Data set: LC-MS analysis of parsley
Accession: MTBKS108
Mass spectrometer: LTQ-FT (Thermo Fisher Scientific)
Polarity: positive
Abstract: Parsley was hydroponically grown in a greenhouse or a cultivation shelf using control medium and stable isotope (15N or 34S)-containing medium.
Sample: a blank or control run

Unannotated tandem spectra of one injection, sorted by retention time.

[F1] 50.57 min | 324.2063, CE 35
268.1531 100
212.1592 3

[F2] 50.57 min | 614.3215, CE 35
595.8168 100
604.7557 43
506.0908 41
596.5065 34
554.6528 29
574.8499 26
310.2885 25
440.1017 23
578.7676 23
595.0132 20
576.0079 20
568.5904 20
597.3157 17
235.1673 15
470.2202 10
316.2867 9
518.3702 7
567.3351 6
459.1105 4

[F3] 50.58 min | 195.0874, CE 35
138.1007 100
176.9870 15
132.9961 9
88.9815 8
150.9666 7
153.9589 7
110.1104 4
167.1414 4
163.0234 3
149.1203 3
135.0679 3
183.0928 2
159.0388 2
139.0623 1
120.8572 1
178.0366 1

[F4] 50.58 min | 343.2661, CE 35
325.2144 100
314.3288 18
301.9271 9
315.3306 3
310.8411 2
247.2712 2
297.0497 2
322.7589 2
243.0755 2
326.1349 2
301.0395 2
299.2925 1
272.9957 1
185.0145 1
319.9109 1
307.2274 1

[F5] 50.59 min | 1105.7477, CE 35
1088.4753 100

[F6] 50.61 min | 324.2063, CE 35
268.1448 100
212.1744 3

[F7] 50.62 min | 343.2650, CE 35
325.2817 100
301.9532 5
319.7571 3
307.1326 3
299.0761 3
296.7954 2
269.0476 1
249.0736 1
243.2744 1
144.0603 1
331.2128 1
283.0705 1
137.0692 1

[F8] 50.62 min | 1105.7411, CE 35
1060.9653 100
1072.8896 55
1087.2543 40
1059.7267 23
1052.6172 23
985.7163 16

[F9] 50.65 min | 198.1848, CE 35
96.9100 100
83.0400 88
95.0064 55
121.1057 53
156.9762 53
69.0500 50
81.0051 45
128.1310 40
107.0512 39
93.0617 39
180.1272 32
100.1016 31
114.0411 29
111.0779 29
78.9896 22
86.0191 20
124.9831 20
71.9352 16
67.0366 13
156.0034 11
109.1395 11
181.1074 11
70.9291 10
163.1073 9
109.8818 9
139.1387 8
142.1895 7
84.9863 7
97.9112 7
134.9886 6
124.0930 6
123.0342 5
82.0363 4
88.0651 4
70.0062 3
177.0194 3

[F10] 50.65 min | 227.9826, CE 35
186.9572 100
210.1018 3
165.0591 1
182.1424 1

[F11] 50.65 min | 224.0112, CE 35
182.9378 100
207.0983 26
153.0856 12
208.0580 7
200.8995 5
206.1879 3
151.9774 3
180.0453 2
122.9733 2
210.0657 2
187.1808 2
166.9348 2
125.0760 1
164.8810 1
196.2446 1

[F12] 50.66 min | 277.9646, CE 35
235.1367 100
236.9672 96
259.2912 50
260.1433 38
236.1411 21
248.7515 17
230.9984 14
255.0273 11
241.2000 7
222.2067 7
219.1745 7
249.7673 6
261.0873 5
177.1616 5
245.2071 5
256.2237 5
263.0695 4
232.1663 4
147.0794 4
192.9974 4
219.9770 3
125.9585 3
202.2536 3
145.1298 3
218.2590 3
115.1072 3
166.8361 2
217.0141 2
251.9948 2
234.1910 2
207.9559 2
156.8741 2
93.0397 2
262.0493 2
163.1543 1
117.9562 1

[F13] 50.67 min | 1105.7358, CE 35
1087.6104 100
962.2468 36

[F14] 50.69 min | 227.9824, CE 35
186.8996 100
200.1324 2
210.1003 2
170.1554 1
116.0320 1

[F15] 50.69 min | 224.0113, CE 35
182.9020 100
207.1857 20
208.1282 6
153.0422 6
152.0235 4
200.7745 4
196.1542 3
165.1890 3
194.8957 2
209.0219 2
119.0602 1

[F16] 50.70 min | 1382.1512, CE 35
1324.1226 100

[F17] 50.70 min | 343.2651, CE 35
325.3275 100
302.0908 5
307.1527 4
296.7182 3
283.7474 2
326.2659 2
169.1283 2
170.9247 2
300.1352 2
159.0187 2
274.0063 1
205.0980 1
200.0659 1
299.2526 1
243.0550 1
320.3693 1
123.1373 1
241.2323 1
188.9861 1
128.8324 1

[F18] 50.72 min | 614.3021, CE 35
596.2239 100
578.1417 43
579.0176 31
589.9648 28
570.8807 27
570.0002 25
572.8834 24
242.7997 24
479.5052 22
587.6486 21
546.9213 14
485.4725 13
595.0381 12
597.5372 12
568.7636 11
356.2769 11
519.7200 11
476.9085 10
510.3367 10
567.0748 10
478.5703 9
556.0286 9
495.3158 8
605.6682 5
407.0797 4

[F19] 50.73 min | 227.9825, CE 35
186.8661 100
210.1225 6
211.1731 1
209.2368 1

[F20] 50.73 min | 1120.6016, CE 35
1048.6564 100
1101.8717 78
1058.6318 65
778.4060 58
1083.8489 46
1102.9814 42
1023.9668 38

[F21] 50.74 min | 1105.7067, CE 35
1065.0481 100
1031.3002 19

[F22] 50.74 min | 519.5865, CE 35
501.0403 100
473.9916 30
502.1144 28
512.9695 27
459.4084 18
504.2305 15
455.7936 12
430.8452 10
495.0566 10
428.0347 8
480.2728 7
375.1459 7
477.4406 6
281.0237 5
457.5512 5
483.2867 5
381.2017 3
396.3139 3
475.1828 3
502.9531 3
301.2840 2

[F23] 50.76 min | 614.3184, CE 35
595.6934 100
585.4213 87
597.0049 62
584.0770 39
508.1225 34
594.4844 33
472.0164 32
578.1785 31
174.9055 31
600.6707 25
367.4142 25
596.3823 24
411.0150 21
554.3445 12
567.7648 12
359.3998 12
587.3081 10
353.0164 10
580.1839 9
518.3392 8
569.2345 8
492.1927 7
437.8376 7
572.7110 6

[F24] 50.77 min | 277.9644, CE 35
235.1517 100
237.0200 58
236.0808 28
230.9836 28
260.0312 18
259.2112 15
219.2117 14
216.9489 10
233.1970 9
229.0220 5
150.0713 5
202.8042 5
119.0888 4
254.7421 4
263.2838 4
205.0083 4
183.1687 4
162.9659 4
175.1622 4
206.8429 3
179.1436 3
145.1774 3
122.1527 3
221.0711 3
250.1581 3
220.0146 2
184.9543 2
164.9247 2
170.9680 1
177.0458 1

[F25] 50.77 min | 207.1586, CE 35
151.0629 100
133.0888 44
145.0426 34
189.1169 18
89.0192 15
166.0147 9
165.2034 4
160.9150 3
163.1451 2
136.9892 2
100.9428 1
186.0294 1
131.1238 1
107.1074 1

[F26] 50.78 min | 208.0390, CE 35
166.9330 100
184.9198 18
152.0187 10
150.9523 6
190.1574 4
133.9573 3
146.1842 3
138.0628 3
133.0376 3
89.9887 2
162.0387 2

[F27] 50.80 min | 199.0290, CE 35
157.9027 100
97.0430 25
83.0826 24
106.9525 18
95.0006 14
121.0610 13
69.0251 13
80.9658 12
111.0913 12
100.0215 9
114.0052 9
93.0422 9
128.1608 8
72.0273 6
124.9763 5
78.9980 5
163.0546 5
67.0013 4
181.1538 4
71.0016 4
85.9637 4
110.0985 3
98.0009 3
109.0809 3
156.2008 3
95.9180 3
135.1463 2
142.0723 2
83.9528 2
122.0936 2
139.1066 2
124.0405 2
85.0863 1
93.9783 1
111.9251 1
102.0969 1

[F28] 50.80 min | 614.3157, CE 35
595.8683 100
596.7067 60
567.5640 31
454.6622 30
554.8383 26
585.9998 23
563.3410 21
572.2335 21
215.9752 17
516.0741 16
499.0798 15
597.4854 13
544.2665 11
587.1185 11
578.5917 10
445.9047 10
489.9708 9
484.2145 8
580.1125 8
541.0127 8
482.9471 8
593.1332 5
552.7845 3

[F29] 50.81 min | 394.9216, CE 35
377.3358 100
376.2573 67
354.2398 33
339.2076 25
351.1089 20
265.0789 18
349.1756 17
380.3021 16
221.1458 14
341.1733 13
123.0402 12
285.2417 12
305.3775 11
367.3549 11
293.3514 11
323.2025 10
357.0087 10
163.2009 10
254.2783 9
363.4362 7
182.9051 6
295.2033 6
149.0419 5
219.2335 5
275.2646 4
195.1441 4
358.9537 4
263.1774 4
330.9741 3
220.2781 3
374.0395 3
336.3969 3
366.2346 3
324.7741 3
269.3372 2
379.3874 2

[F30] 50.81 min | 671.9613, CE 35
625.7778 100
662.9857 85
654.5091 74
569.5934 55
441.3260 43
628.5980 34
653.4249 33
609.0127 28
528.6686 20
546.1519 18
582.4230 17
600.1094 15
262.9856 15
639.4676 14
567.2067 14
651.7039 14
627.4839 13
643.5824 8
635.7419 6

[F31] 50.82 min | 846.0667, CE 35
823.6746 100
827.3213 82
695.3536 48
626.7176 44
708.6261 40
789.7519 29
348.0690 28
733.8523 28
828.1027 28
751.4324 27
542.6723 25
610.7347 22
809.8331 20
573.2000 20
804.5418 14

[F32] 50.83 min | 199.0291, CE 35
157.9674 100
97.1031 19
83.0619 17
106.9599 15
68.9850 12
111.0342 11
95.0973 10
120.9902 10
93.0146 8
80.9941 8
85.9477 6
100.0563 6
71.9651 6
128.0751 6
114.1087 4
181.1603 4
67.0255 4
79.0210 4
125.1280 4
163.0994 3
109.1385 3
71.0379 3
96.0523 2
123.0977 2
85.1076 2
139.0851 2
136.9420 2
122.0108 2
108.0912 2
98.1314 2
170.9714 1
82.0629 1
84.1150 1
138.0498 1
70.0626 1
135.1479 1

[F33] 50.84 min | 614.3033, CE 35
596.2009 100
348.9836 41
577.6391 37
595.3144 35
611.8155 34
213.8978 32
593.3415 31
499.2435 27
598.8871 26
518.3426 26
478.3994 23
552.1995 23
553.6107 22
292.3105 22
578.2886 22
531.8630 20
448.7350 18
357.2994 17
487.8335 16
469.1409 15
541.8853 14
525.6769 14
539.4371 14
571.8222 13
550.2167 11
567.5027 10
578.9003 10
568.2020 10
224.0484 9
222.2495 9
555.2269 8
548.5812 6
300.8942 6
566.6473 6
324.3380 5
573.8648 5

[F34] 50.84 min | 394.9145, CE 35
376.3375 100
377.3944 98
349.1201 28
292.2269 28
351.2684 25
354.2249 23
163.0564 18
352.0786 18
381.2620 15
339.0733 15
201.2289 13
265.0125 13
121.1082 12
348.1332 12
386.3229 11
277.8450 11
323.0504 9
362.1934 8
322.1408 8
331.2737 8
383.1183 8
333.3352 8
367.8562 8
241.1421 7
293.0858 6
367.0883 6
371.8454 6
225.0235 5
373.9564 5
158.9129 5
183.0077 5
195.0841 5
123.1027 5
129.0230 5
174.0257 5
346.7598 4

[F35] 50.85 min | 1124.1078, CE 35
990.9324 100
1106.4165 84
791.1646 82
996.9368 76
990.2456 66
878.0968 55
992.2125 35
1095.9860 32
755.9918 28
1084.0021 26
878.9062 24
964.6062 19
1080.4000 15
989.5316 13

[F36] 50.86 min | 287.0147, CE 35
245.9399 100
269.2451 37
268.3070 32
241.2490 12
251.0776 9
222.9967 7
244.2249 7
258.9997 6
225.1157 6
270.9723 6
229.0929 5
149.1328 4
174.8532 4
270.1507 4
267.3223 3
198.0361 3
274.8156 3
108.9292 3
182.8534 3
227.1895 3
179.1347 3
255.0721 3
203.8047 2
155.1920 2
125.1162 2
95.0283 2
280.2741 2
209.1000 2
145.0306 2
137.1174 2
263.8474 2
168.9061 2
202.0189 1
242.2357 1
177.2059 1
215.0803 1

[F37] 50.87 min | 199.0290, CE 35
157.9907 100
82.8931 27
97.0515 21
107.0073 12
81.0771 12
69.0501 10
111.0480 10
95.0411 9
92.9477 9
100.0644 8
121.1087 8
114.0924 8
128.0778 7
125.1400 7
72.0815 7
86.0551 6
181.0282 6
135.0709 5
78.9711 5
163.0972 4
67.0496 3
96.0385 3
180.1756 3
107.9791 3
109.1231 3
110.1002 3
71.0689 3
98.0181 2
84.0221 2
123.1278 2
139.1105 2
122.1040 1
171.1890 1
142.1661 1
137.0852 1
74.0337 1

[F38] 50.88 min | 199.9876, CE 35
158.8823 100
182.0452 2

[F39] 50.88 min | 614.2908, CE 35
585.6010 100
596.0627 99
570.2635 88
604.9762 62
508.8530 55
582.3175 47
478.8528 39
596.8912 38
464.3737 37
538.7115 30
497.1519 29
588.7662 27
567.5480 27
177.0267 25
225.0123 21
571.4581 19
533.3931 17
535.2011 17
432.1964 16
227.2349 16
413.4846 14
481.7530 14
599.8798 13
554.8244 12
457.2596 12
387.3853 8
263.1797 8
559.9020 7
573.1772 7
298.9666 6
549.7513 5

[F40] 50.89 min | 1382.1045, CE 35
1338.3279 100
1328.8381 74
